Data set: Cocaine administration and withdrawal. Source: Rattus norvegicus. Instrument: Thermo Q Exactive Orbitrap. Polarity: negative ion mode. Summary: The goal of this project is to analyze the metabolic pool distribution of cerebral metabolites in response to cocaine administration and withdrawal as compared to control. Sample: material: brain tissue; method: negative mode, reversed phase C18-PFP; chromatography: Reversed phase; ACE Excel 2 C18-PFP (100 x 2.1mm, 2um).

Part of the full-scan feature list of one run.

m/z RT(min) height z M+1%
322.2 1.96 1.5e4 - -
487.0 1.96 1.0e4 - -
372.2 1.96 9.3e3 - -
418.2 1.96 8.5e3 - -
556.2 1.96 7.8e3 - -
210.1 1.96 7.6e3 - -
303.1 1.96 6.6e3 - -
417.2 1.96 6.6e3 - -
682.5 1.96 6.4e3 - -
415.3 1.96 6.1e3 - -
722.0 1.96 5.8e3 - -
261.1 1.96 5.7e3 - -
263.2 1.96 5.6e3 - -
351.2 1.97 2.1e4 - -
675.2 1.97 1.9e4 1 36
147.1 1.97 1.5e4 - -
355.3 1.97 1.1e4 - -
459.2 1.97 9.7e3 - -
449.1 1.97 9.5e3 - -
205.1 1.97 8.7e3 - -
264.1 1.97 7.0e3 - -
389.1 1.97 6.9e3 - -
246.2 1.97 6.6e3 - -
335.3 1.97 6.5e3 - -
723.1 1.97 6.1e3 1 69
262.1 1.97 6.1e3 - -
910.2 1.97 5.9e3 - -
201.1 1.97 5.6e3 - -
358.2 1.97 1.7e4 - -
387.1 1.97 1.4e4 - -
219.0 1.97 1.2e4 - -
388.1 1.97 1.0e4 - -
606.2 1.97 9.5e3 - -
279.2 1.97 6.4e3 - -
178.1 1.98 2.9e4 - -
653.0 1.98 8.6e3 - -
574.0 1.98 8.5e3 - -
409.2 1.98 7.4e3 - -
489.1 1.99 2.9e4 1 20
431.1 1.99 7.4e3 - -
430.2 1.99 6.2e3 - -
266.0 2.00 2.8e4 - -
134.1 2.00 1.5e4 - -
488.3 2.00 7.5e3 - -
300.2 2.00 6.6e3 - -
283.2 2.01 8.2e3 - -
695.1 2.01 6.5e3 - -
194.1 2.02 2.6e4 1 13
725.2 2.02 1.2e4 - -
267.2 2.02 6.9e3 - -
528.2 2.02 6.1e3 - -
477.2 2.02 6.1e3 - -
592.2 2.03 1.1e4 1 33
251.1 2.03 1.0e4 - -
590.2 2.04 1.0e4 1 50
331.1 2.04 8.4e3 1 28
591.5 2.04 6.8e3 - -
475.2 2.04 5.9e3 - -
313.1 2.04 2.9e4 - -
680.3 2.04 1.7e4 - -
178.1 2.05 1.7e4 - -
312.2 2.05 9.5e3 - -
810.2 2.06 1.9e4 1 53
174.1 2.06 1.8e4 - -
175.0 2.06 1.7e4 - -
311.1 2.06 1.7e4 - -
406.2 2.06 1.5e4 1 33
425.2 2.06 1.1e4 1 35
728.7 2.06 7.1e3 - -
173.0 2.07 3.4e4 - -
411.1 2.07 2.1e4 1 24
179.1 2.07 1.3e4 - -
438.0 2.07 1.2e4 1 34
930.1 2.07 8.6e3 1 61
430.2 2.07 5.7e3 - -
777.1 2.07 3.8e4 1 55
754.1 2.07 2.1e4 1 42
540.2 2.07 1.9e4 1 39
182.1 2.09 3.1e4 - -
680.3 2.09 2.5e4 1 38
138.0 2.09 8.7e3 - -
257.3 2.09 6.3e3 - -
217.2 2.09 6.0e3 - -
315.1 2.09 6.0e3 - -
549.1 2.10 2.1e4 1 32
395.2 2.10 1.4e4 - -
129.1 2.10 1.1e4 - -
766.2 2.10 8.9e3 - -
434.2 2.10 8.5e3 - -
571.2 2.10 6.1e3 - -
267.2 2.11 7.2e3 - -
221.1 2.11 9.5e3 - -
488.2 2.11 7.7e3 - -
514.4 2.12 1.6e4 - -
236.1 2.12 1.4e4 - -
399.1 2.12 1.3e4 - -
728.0 2.12 9.5e3 - -
181.1 2.12 9.2e3 - -
690.2 2.12 7.9e3 - -
348.1 2.12 7.7e3 - -
